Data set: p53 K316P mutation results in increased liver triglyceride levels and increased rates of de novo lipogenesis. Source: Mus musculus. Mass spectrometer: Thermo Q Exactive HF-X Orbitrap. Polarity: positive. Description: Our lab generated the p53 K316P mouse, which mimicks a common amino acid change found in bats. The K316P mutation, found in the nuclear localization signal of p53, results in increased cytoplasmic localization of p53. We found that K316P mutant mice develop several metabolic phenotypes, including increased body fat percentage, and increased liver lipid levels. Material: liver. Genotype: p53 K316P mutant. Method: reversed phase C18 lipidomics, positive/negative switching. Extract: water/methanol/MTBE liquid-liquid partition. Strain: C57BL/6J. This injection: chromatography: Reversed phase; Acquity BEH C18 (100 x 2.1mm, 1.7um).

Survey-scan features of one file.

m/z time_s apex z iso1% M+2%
537.4887 731 1.1e6 - - -
642.5672 731 1.1e6 - - -
890.6948 731 8.2e5 - - -
649.5201 731 7.6e5 - - -
579.5355 732 1.9e7 1 42 9
668.6560 732 1.6e7 1 42 -
631.5647 732 1.6e7 1 53 14
367.3212 732 9.8e6 1 25 -
666.6041 732 9.2e6 1 51 -
830.7100 732 7.4e6 - - -
650.6454 732 5.6e6 1 53 -
828.6851 732 5.0e6 - - -
687.5315 732 4.4e6 1 39 -
695.5596 732 3.7e6 - - -
758.6064 732 3.2e6 1 55 -
262.2533 732 2.6e6 - - -
563.5407 732 1.8e6 - - -
903.7440 732 1.5e6 - - -
649.5778 732 1.5e6 - - -
746.6350 732 1.5e6 - - -
921.7128 732 1.3e6 - - -
1253.1333 732 1.2e6 - - -
878.7364 732 1.2e6 - - -
911.7364 732 1.1e6 - - -
618.5183 732 9.7e5 - - -
547.4728 732 9.5e5 - - -
660.5930 732 7.9e5 - - -
619.5282 733 1.8e7 1 41 8
339.2898 733 1.7e7 1 22 -
313.2739 733 5.9e6 1 22 -
439.3789 733 2.7e6 1 32 -
635.5021 733 2.0e6 1 48 -
813.5498 733 1.5e6 - - -
745.6317 733 8.2e5 - - -
964.7155 733 6.3e5 - - -
341.3055 735 1.8e7 1 21 -
640.5886 735 1.3e7 1 45 -
836.6391 735 8.9e6 - - -
661.5166 735 5.7e6 1 37 -
614.5728 735 3.3e6 - - -
636.6297 735 3.1e6 1 42 -
866.6593 735 2.9e6 1 61 44
684.6501 735 1.5e6 - - -
1268.0988 735 1.4e6 - - -
467.4103 735 1.3e6 - - -
365.1061 735 1.3e6 - - -
588.6085 735 1.2e6 - - -
652.5388 735 1.1e6 - - -
591.4990 735 1.1e6 - - -
669.6209 735 9.8e5 - - -
759.6383 735 9.5e5 - - -
763.5837 735 9.5e5 - - -
936.7678 735 9.0e5 - - -
818.6642 736 2.4e7 1 57 -
697.5754 736 8.7e6 1 50 -
879.7433 736 5.1e6 - - -
770.6297 736 4.7e6 1 53 -
919.7375 736 3.9e6 - - -
692.6195 736 3.7e6 1 44 -
775.5851 736 3.3e6 1 56 -
732.6170 736 2.9e6 1 51 -
910.7533 736 2.3e6 - - -
737.5710 736 2.2e6 - - -
658.5858 736 2.2e6 - - -
395.3527 736 2.1e6 - - -
914.7822 736 2.1e6 - - -
941.7224 736 1.4e6 1 64 -
881.7584 736 1.4e6 - - -
675.5937 736 1.4e6 - - -
613.4835 736 1.3e6 - - -
907.7754 736 9.0e5 - - -
875.7151 736 6.4e5 - - -
1124.8276 736 5.9e5 - - -
893.7222 737 6.4e6 - - -
760.6226 737 2.4e6 - - -
915.7066 737 2.1e6 - - -
662.5451 737 1.8e6 - - -
677.5136 737 1.4e6 - - -
901.7275 737 1.3e6 1 79 -
889.7701 737 1.3e6 - - -
754.6564 737 7.7e5 - - -
659.5233 737 6.5e5 - - -
804.7048 739 2.0e7 1 28 -
841.7183 739 1.9e7 1 55 18
847.7267 739 8.5e6 1 60 -
337.2741 739 4.1e6 - - -
369.3372 739 3.7e6 - - -
904.7552 739 2.2e6 - - -
1465.9758 739 2.1e6 1 103 -
877.8037 739 1.5e6 - - -
855.7426 739 1.2e6 - - -
616.5033 739 1.1e6 - - -
774.6361 739 1.1e6 - - -
930.7756 739 9.8e5 - - -
393.3094 739 5.9e5 - - -
1318.2340 740 2.4e7 1 90 -
686.5866 740 1.3e7 1 49 14
826.6884 740 3.8e6 - - -
673.6195 740 2.5e6 - - -
662.6437 740 1.5e6 - - -
740.6767 740 1.3e6 - - -
1485.3059 742 2.0e7 1 95 49
1296.2490 742 3.6e6 - - -
1617.3853 742 3.5e6 - - -
735.7360 742 2.8e6 - - -
749.7488 742 2.3e6 - - -
610.6141 742 1.3e6 - - -
1652.8790 743 2.3e7 - - -
1642.3889 743 1.1e7 - - -
1245.0337 743 8.4e6 2 178 -
600.6092 743 6.3e6 1 50 -
654.6144 743 6.0e6 1 49 -
633.6280 743 5.6e6 - - -
794.5795 743 4.9e6 - - -
204.0492 743 3.6e6 - - -
1250.0079 743 3.2e6 1 90 -
914.6195 743 2.8e6 1 80 -
1601.2935 743 2.7e6 - - -
1573.2598 743 2.5e6 1 146 81
1625.2978 743 2.5e6 - - -
226.1202 743 2.3e6 - - -
842.6585 743 2.0e6 - - -
913.7606 743 1.7e6 - - -
437.3625 743 1.2e6 - - -
614.5736 744 8.2e6 - - -
821.7111 744 6.0e6 1 42 -
692.6566 744 3.9e6 1 44 -
218.6884 744 3.4e6 - - -
1201.8651 744 2.6e6 - - -
412.3507 744 8.5e5 - - -
797.6445 746 1.9e7 1 60 15
282.2793 746 1.7e7 1 22 -
613.5715 746 1.2e7 - - -
1459.2881 746 1.0e7 1 100 -
835.6019 746 8.9e6 1 45 -
1270.2334 746 6.8e6 1 87 -
252.2686 746 4.7e6 - - -
661.6128 746 4.2e6 1 46 -
802.6289 746 4.1e6 1 70 -
734.6282 746 3.5e6 1 71 -
905.6665 746 3.3e6 1 57 -
768.6731 746 3.1e6 - - -
711.6300 746 2.0e6 - - -
435.3467 746 1.8e6 - - -
332.3315 746 1.1e6 - - -
660.5702 747 2.1e7 1 42 -
682.5987 747 1.9e7 1 51 15
656.5829 747 1.7e7 1 50 13
574.5928 747 1.6e7 1 43 -
819.6256 747 1.5e7 1 68 23
1244.2216 747 1.5e7 1 86 -
708.6134 747 1.1e7 1 48 19
709.7193 747 8.7e6 - - -
262.2531 747 8.0e6 1 21 -
723.7349 747 6.2e6 - - -
409.3315 747 5.6e6 1 30 -
340.3578 747 4.4e6 - - -
1309.1618 747 3.5e6 - - -
846.2898 747 3.2e6 - - -
654.6413 747 2.4e6 1 57 -
832.5857 747 2.4e6 1 77 -
773.6228 747 1.8e6 - - -
1052.7662 747 1.3e6 - - -
732.6477 747 1.2e6 - - -
493.3892 747 1.1e6 - - -
551.5042 748 1.1e7 1 40 8
383.3160 748 9.7e6 1 24 -
687.5544 748 7.2e6 1 44 -
661.5389 748 7.1e6 - - -
853.7303 748 6.3e6 1 60 -
896.7078 748 4.6e6 - - -
713.5695 748 4.5e6 1 42 -
628.6218 748 3.6e6 - - -
880.7508 748 3.1e6 - - -
865.6893 748 2.2e6 - - -
703.5297 748 1.8e6 - - -
739.5870 748 1.7e6 1 58 -
677.5125 748 1.5e6 - - -
878.8152 748 1.5e6 - - -
804.5543 748 1.1e6 - - -
915.7058 748 1.1e6 1 79 -
766.6559 748 9.0e5 - - -
781.5588 748 8.1e5 - - -
828.5540 748 7.6e5 - - -
850.6541 750 2.0e7 1 49 20
614.6238 750 1.8e7 1 52 15
789.5997 750 9.3e6 1 52 -
1457.2908 750 5.6e6 - - -
746.6310 750 3.8e6 1 54 -
684.6494 750 3.6e6 1 48 -
751.5894 750 2.4e6 - - -
981.2784 750 2.4e6 - - -
773.6569 750 2.2e6 - - -
860.7361 750 1.9e6 - - -
980.2798 750 1.9e6 - - -
909.7109 750 1.8e6 - - -
368.3893 750 1.3e6 - - -
324.3265 750 9.0e5 - - -
935.7182 750 8.0e5 - - -
784.6454 751 1.8e7 1 57 -
